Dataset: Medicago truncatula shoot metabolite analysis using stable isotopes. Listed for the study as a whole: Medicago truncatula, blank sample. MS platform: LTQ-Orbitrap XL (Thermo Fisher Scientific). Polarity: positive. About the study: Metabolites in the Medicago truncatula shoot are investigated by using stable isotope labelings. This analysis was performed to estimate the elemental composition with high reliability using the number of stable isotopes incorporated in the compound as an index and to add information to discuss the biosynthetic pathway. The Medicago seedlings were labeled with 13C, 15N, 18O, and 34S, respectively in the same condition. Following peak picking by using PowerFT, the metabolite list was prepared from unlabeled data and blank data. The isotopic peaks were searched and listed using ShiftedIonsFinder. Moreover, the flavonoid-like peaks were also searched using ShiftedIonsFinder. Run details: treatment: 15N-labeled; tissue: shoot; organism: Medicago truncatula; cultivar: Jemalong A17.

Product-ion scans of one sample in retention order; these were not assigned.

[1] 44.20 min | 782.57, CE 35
# strong, > 15 %
502.48 / 520.56 / 721.38 / 722.42 / 723.37
# weak, ≤ 15 %
443.30 / 541.39 / 597.57 / 598.50 / 599.59 / 623.69 / 641.45 / 763.70

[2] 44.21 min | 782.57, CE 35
# strong, > 15 %
502.39 / 520.42 / 521.47 / 642.69 / 723.44 / 724.59 / 765.63
# weak, ≤ 15 %
255.29 / 297.39 / 317.41 / 323.24 / 386.60 / 437.42 / 455.31 / 463.73 / 481.45 / 503.30 / 506.34 / 522.36 / 523.58 / 541.42 / 576.18 / 578.61 / 597.09 / 600.39 / 619.48 / 621.49 / 637.45 / 639.41 / 653.12 / 667.38 / 696.17 / 720.79 / 725.42 / 751.22 / 773.29

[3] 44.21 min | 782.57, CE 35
# strong, > 15 %
387.29 / 490.55 / 502.32 / 503.55 / 504.53 / 521.67 / 522.36 / 543.30 / 643.52 / 704.49 / 724.17 / 725.36 / 740.85 / 765.74 / 766.46
# weak, ≤ 15 %
277.26 / 334.46 / 369.36 / 443.23 / 461.47 / 470.54 / 520.26 / 577.92 / 598.64 / 601.57 / 625.60 / 637.39 / 641.63 / 642.34 / 661.45 / 686.86 / 696.04 / 722.71 / 726.99 / 745.11 / 763.03

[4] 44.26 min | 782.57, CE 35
# strong, > 15 %
502.60 / 520.47 / 722.46 / 723.48
# weak, ≤ 15 %
598.54 / 599.59 / 721.56

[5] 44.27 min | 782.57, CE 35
# strong, > 15 %
324.28 / 387.53 / 502.85 / 504.50 / 520.53 / 521.40 / 575.46 / 599.69 / 641.40 / 643.48 / 685.54 / 724.42 / 725.51 / 766.10 / 766.79
# weak, ≤ 15 %
386.59 / 412.48 / 436.45 / 451.59 / 490.78 / 491.41 / 500.38 / 511.00 / 514.63 / 578.61 / 594.70 / 601.63 / 606.79 / 617.53 / 701.18 / 722.95 / 727.13 / 740.24 / 741.13 / 759.67 / 764.31

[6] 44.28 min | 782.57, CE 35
# strong, > 15 %
502.33 / 520.62 / 598.42 / 599.61 / 722.46 / 723.59
# weak, ≤ 15 %
385.31 / 543.23 / 605.71 / 641.68 / 721.42 / 746.57

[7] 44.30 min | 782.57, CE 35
# strong, > 15 %
502.62 / 503.52 / 504.47 / 520.34 / 521.30 / 522.36 / 542.49 / 599.38 / 642.39 / 643.59 / 686.58 / 724.41 / 725.53 / 747.30
# weak, ≤ 15 %
271.14 / 285.23 / 319.35 / 442.41 / 453.89 / 455.31 / 491.55 / 530.48 / 544.61 / 600.54 / 601.42 / 621.63 / 623.57 / 630.68 / 631.42 / 640.67 / 661.28 / 662.64 / 740.18 / 741.42 / 744.75 / 765.80

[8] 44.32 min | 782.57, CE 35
# strong, > 15 %
387.53 / 502.33 / 503.71 / 504.54 / 520.35 / 521.70 / 522.70 / 601.37 / 643.64 / 724.39 / 725.36 / 765.66 / 766.39
# weak, ≤ 15 %
318.38 / 465.47 / 487.59 / 490.51 / 492.42 / 538.54 / 544.45 / 545.72 / 600.68 / 622.89 / 640.86 / 642.21 / 675.25 / 681.05 / 721.49 / 722.37 / 741.59 / 750.57 / 753.63 / 764.43

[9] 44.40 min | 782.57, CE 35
# strong, > 15 %
502.45 / 520.39 / 599.63 / 641.65 / 721.76 / 722.43 / 723.40
# weak, ≤ 15 %
488.61 / 540.43 / 575.63 / 576.43 / 598.01 / 598.66 / 639.87 / 649.64 / 684.85 / 689.78 / 701.26 / 763.62 / 764.35 / 767.75

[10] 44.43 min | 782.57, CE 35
# strong, > 15 %
502.43 / 520.39 / 722.41 / 723.54
# weak, ≤ 15 %
597.87 / 598.53 / 599.56 / 641.39 / 721.35 / 763.62

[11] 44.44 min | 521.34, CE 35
# strong, > 15 %
184.14 / 185.08 / 502.42 / 503.44

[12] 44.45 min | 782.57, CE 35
# strong, > 15 %
502.48 / 520.36 / 722.35 / 723.45
# weak, ≤ 15 %
385.29 / 598.56 / 599.51 / 641.32

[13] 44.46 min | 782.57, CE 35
# strong, > 15 %
502.41 / 503.45 / 520.26 / 521.38 / 543.40 / 642.41 / 723.69 / 724.63 / 765.51
# weak, ≤ 15 %
349.99 / 369.56 / 373.19 / 432.86 / 449.08 / 481.26 / 491.30 / 504.55 / 523.64 / 527.37 / 537.44 / 544.48 / 557.35 / 593.21 / 600.41 / 610.48 / 640.54 / 672.56 / 685.62 / 709.37 / 720.77 / 751.33 / 758.61

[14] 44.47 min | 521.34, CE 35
# strong, > 15 %
184.13 / 185.11 / 502.47 / 503.42

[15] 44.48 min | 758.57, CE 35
# strong, > 15 %
241.44 / 281.25 / 283.30 / 347.22 / 353.32 / 399.34 / 464.58 / 478.63 / 479.56 / 496.34 / 502.69 / 506.54 / 511.18 / 534.72 / 535.53 / 544.00 / 600.61 / 615.51 / 617.39 / 626.86 / 660.26 / 673.69 / 675.51 / 701.37 / 710.51 / 738.41 / 740.27
# weak, ≤ 15 %
341.23 / 406.39 / 454.99 / 661.54 / 679.90 / 685.43 / 696.58 / 699.50 / 720.24

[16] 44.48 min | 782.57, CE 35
# strong, > 15 %
502.40 / 641.30 / 721.65 / 722.44 / 723.50
# weak, ≤ 15 %
226.72 / 317.34 / 385.43 / 520.40 / 529.34 / 576.33 / 598.48 / 599.60 / 683.99 / 750.83 / 764.67

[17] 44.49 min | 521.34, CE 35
# strong, > 15 %
184.17 / 185.10 / 502.41 / 503.40

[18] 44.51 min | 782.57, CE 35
# strong, > 15 %
502.34 / 520.46 / 722.32 / 723.42
# weak, ≤ 15 %
597.52 / 598.40 / 599.48 / 641.14 / 663.64 / 739.13 / 763.65 / 764.77

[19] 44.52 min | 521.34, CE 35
# strong, > 15 %
184.14 / 185.13 / 502.45 / 503.45

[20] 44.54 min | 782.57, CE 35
# strong, > 15 %
502.51 / 520.33 / 721.42 / 722.50 / 723.51
# weak, ≤ 15 %
332.34 / 541.62 / 598.35 / 599.75 / 611.68 / 669.87 / 683.12 / 718.72 / 746.98 / 764.56

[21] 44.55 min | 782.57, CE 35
# strong, > 15 %
387.00 / 488.29 / 502.47 / 503.47 / 504.42 / 520.33 / 522.36 / 543.63 / 601.69 / 643.45 / 708.23 / 723.89 / 724.60 / 725.70 / 765.76 / 766.58
# weak, ≤ 15 %
313.25 / 319.60 / 387.69 / 453.65 / 455.68 / 497.49 / 507.48 / 517.23 / 542.59 / 577.38 / 601.01 / 644.33 / 648.42 / 686.64 / 735.06 / 740.70 / 749.57 / 752.44 / 756.47 / 774.99

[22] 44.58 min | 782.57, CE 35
# strong, > 15 %
448.15 / 490.42 / 502.38 / 503.54 / 504.51 / 520.37 / 521.67 / 522.35 / 600.41 / 643.57 / 686.59 / 724.10 / 724.89 / 725.68 / 766.59
# weak, ≤ 15 %
263.26 / 322.25 / 461.22 / 489.65 / 496.26 / 500.29 / 512.23 / 523.57 / 537.81 / 542.02 / 542.68 / 543.42 / 544.73 / 575.67 / 589.79 / 601.49 / 616.56 / 642.04 / 659.64 / 661.83 / 752.30

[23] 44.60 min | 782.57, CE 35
# strong, > 15 %
469.38 / 502.38 / 503.55 / 520.60 / 521.50 / 600.26 / 611.45 / 642.40 / 723.46 / 724.34
# weak, ≤ 15 %
387.38 / 445.93 / 474.49 / 476.50 / 479.27 / 490.75 / 499.39 / 541.60 / 545.45 / 548.30 / 578.72 / 591.71 / 598.95 / 621.53 / 627.25 / 639.67 / 653.29 / 659.38 / 661.78 / 683.61 / 691.49 / 694.79 / 737.54 / 741.38 / 747.48 / 765.42

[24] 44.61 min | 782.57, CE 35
# strong, > 15 %
502.45 / 503.54 / 504.44 / 520.65 / 522.56 / 543.56 / 643.56 / 724.54 / 725.53 / 766.07
# weak, ≤ 15 %
229.15 / 333.10 / 337.25 / 387.38 / 424.48 / 461.30 / 462.19 / 489.33 / 496.48 / 521.52 / 524.54 / 528.16 / 542.36 / 552.49 / 599.47 / 601.17 / 641.86 / 656.61 / 672.60 / 686.39 / 721.19 / 751.99 / 756.32 / 766.85 / 767.63

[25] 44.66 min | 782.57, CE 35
# strong, > 15 %
361.76 / 387.40 / 461.31 / 503.56 / 504.60 / 520.54 / 521.59 / 542.45 / 643.07 / 643.80 / 723.52 / 724.44 / 725.75 / 765.22 / 766.23
# weak, ≤ 15 %
313.35 / 319.57 / 330.97 / 453.70 / 475.57 / 489.44 / 502.52 / 519.47 / 522.39 / 543.76 / 544.56 / 575.71 / 600.46 / 601.54 / 614.70 / 635.11 / 660.00 / 697.80 / 710.36 / 738.31 / 754.67

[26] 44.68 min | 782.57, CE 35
# strong, > 15 %
502.44 / 520.45 / 722.46 / 723.48
# weak, ≤ 15 %
598.00 / 598.70 / 599.62 / 601.41 / 641.45 / 721.77

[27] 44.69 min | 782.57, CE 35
# strong, > 15 %
486.50 / 495.99 / 502.48 / 503.33 / 504.43 / 520.45 / 521.48 / 522.55 / 544.63 / 601.68 / 643.55 / 724.40 / 725.43 / 765.70
# weak, ≤ 15 %
374.72 / 387.38 / 391.29 / 482.32 / 491.44 / 492.30 / 542.45 / 543.61 / 568.26 / 575.32 / 587.03 / 591.02 / 600.26 / 608.47 / 623.95 / 641.56 / 642.30 / 652.63 / 662.02 / 686.79 / 704.54 / 766.55

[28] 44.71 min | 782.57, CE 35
# strong, > 15 %
502.39 / 520.49 / 598.63 / 722.42 / 723.50
# weak, ≤ 15 %
564.43 / 597.80 / 599.57 / 639.22 / 763.50

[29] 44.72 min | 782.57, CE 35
# strong, > 15 %
387.37 / 502.38 / 503.51 / 504.49 / 520.79 / 601.46 / 643.51 / 724.33
# weak, ≤ 15 %
264.68 / 346.49 / 367.24 / 478.66 / 489.60 / 516.54 / 519.97 / 522.00 / 522.62 / 524.03 / 528.42 / 533.71 / 542.42 / 543.62 / 544.45 / 545.60 / 575.73 / 599.14 / 602.48 / 615.00 / 619.73 / 635.17 / 725.40 / 729.79 / 752.72 / 759.80 / 765.33 / 766.28

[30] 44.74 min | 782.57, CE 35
# strong, > 15 %
502.48 / 520.43 / 722.43 / 723.63
# weak, ≤ 15 %
577.64 / 598.52 / 599.59 / 641.55 / 721.58

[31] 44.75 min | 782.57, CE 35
# strong, > 15 %
490.39 / 502.35 / 503.50 / 504.51 / 520.42 / 521.51 / 543.53 / 612.81 / 643.34 / 724.40 / 725.48
# weak, ≤ 15 %
265.17 / 311.25 / 319.62 / 375.40 / 453.71 / 469.28 / 471.66 / 492.26 / 505.87 / 517.86 / 522.61 / 542.41 / 544.59 / 550.49 / 638.77 / 641.51 / 649.38 / 650.14 / 671.46 / 672.46 / 695.68 / 710.40 / 734.83 / 749.35 / 752.36

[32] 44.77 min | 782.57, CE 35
# strong, > 15 %
502.40 / 520.62 / 598.61 / 599.51 / 721.95 / 722.55 / 723.47
# weak, ≤ 15 %
345.08 / 426.24 / 487.92 / 519.75 / 540.52 / 546.45 / 597.54 / 641.41

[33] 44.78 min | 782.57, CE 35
# strong, > 15 %
387.49 / 502.44 / 503.54 / 504.64 / 520.32 / 543.44 / 643.33 / 724.44 / 725.51 / 766.41
# weak, ≤ 15 %
280.19 / 320.46 / 364.26 / 385.52 / 448.31 / 461.57 / 515.81 / 522.64 / 526.47 / 527.43 / 546.50 / 565.21 / 575.58 / 578.71 / 599.59 / 600.56 / 601.66 / 612.51 / 640.76 / 665.79 / 686.62 / 726.48 / 748.88

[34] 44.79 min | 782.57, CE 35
# strong, > 15 %
502.49 / 520.27 / 722.39 / 723.47
# weak, ≤ 15 %
598.56 / 599.45 / 641.50 / 736.43

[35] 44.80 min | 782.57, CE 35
# strong, > 15 %
502.49 / 503.56 / 520.48 / 521.44 / 543.54 / 599.99 / 600.71 / 642.72 / 723.13 / 724.51 / 765.70
# weak, ≤ 15 %
229.19 / 321.46 / 331.15 / 335.24 / 385.66 / 413.41 / 447.53 / 449.42 / 491.47 / 504.84 / 517.51 / 524.64 / 541.33 / 551.46 / 567.26 / 598.83 / 602.40 / 609.61 / 611.53 / 629.88 / 641.73 / 653.42 / 671.81 / 685.66 / 764.73

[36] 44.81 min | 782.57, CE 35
# strong, > 15 %
472.17 / 502.51 / 504.10 / 514.98 / 520.42 / 521.77 / 522.65 / 528.51 / 543.45 / 575.63 / 600.47 / 601.51 / 618.33 / 643.25 / 724.52 / 725.59 / 738.99 / 741.11 / 766.55
# weak, ≤ 15 %
270.37 / 332.31 / 337.21 / 387.34 / 405.53 / 461.47 / 478.51 / 482.72 / 518.64 / 529.37 / 532.48 / 541.50 / 622.90 / 641.72 / 643.98 / 686.27 / 748.90

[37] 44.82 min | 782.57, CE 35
# strong, > 15 %
502.58 / 520.44 / 598.65 / 599.64 / 722.46 / 723.40
# weak, ≤ 15 %
385.23 / 641.60 / 721.52

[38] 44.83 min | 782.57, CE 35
# strong, > 15 %
387.31 / 502.49 / 503.85 / 520.33 / 522.47 / 543.63 / 544.57 / 642.38 / 643.51 / 686.40 / 724.47 / 738.70 / 749.54
# weak, ≤ 15 %
283.19 / 313.26 / 319.31 / 320.30 / 461.46 / 488.24 / 491.32 / 504.53 / 506.61 / 516.37 / 521.43 / 600.36 / 601.46 / 612.63 / 618.33 / 627.54 / 694.13 / 698.75 / 708.01 / 723.19 / 725.62 / 740.75 / 766.03

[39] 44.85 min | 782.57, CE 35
# strong, > 15 %
502.44 / 520.48 / 722.44 / 723.50
# weak, ≤ 15 %
598.00 / 598.63 / 599.55 / 641.48 / 721.36

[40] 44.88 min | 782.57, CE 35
# strong, > 15 %
502.34 / 598.57 / 722.52 / 723.47
# weak, ≤ 15 %
469.24 / 520.56 / 543.70 / 599.41 / 641.68 / 721.27 / 721.91
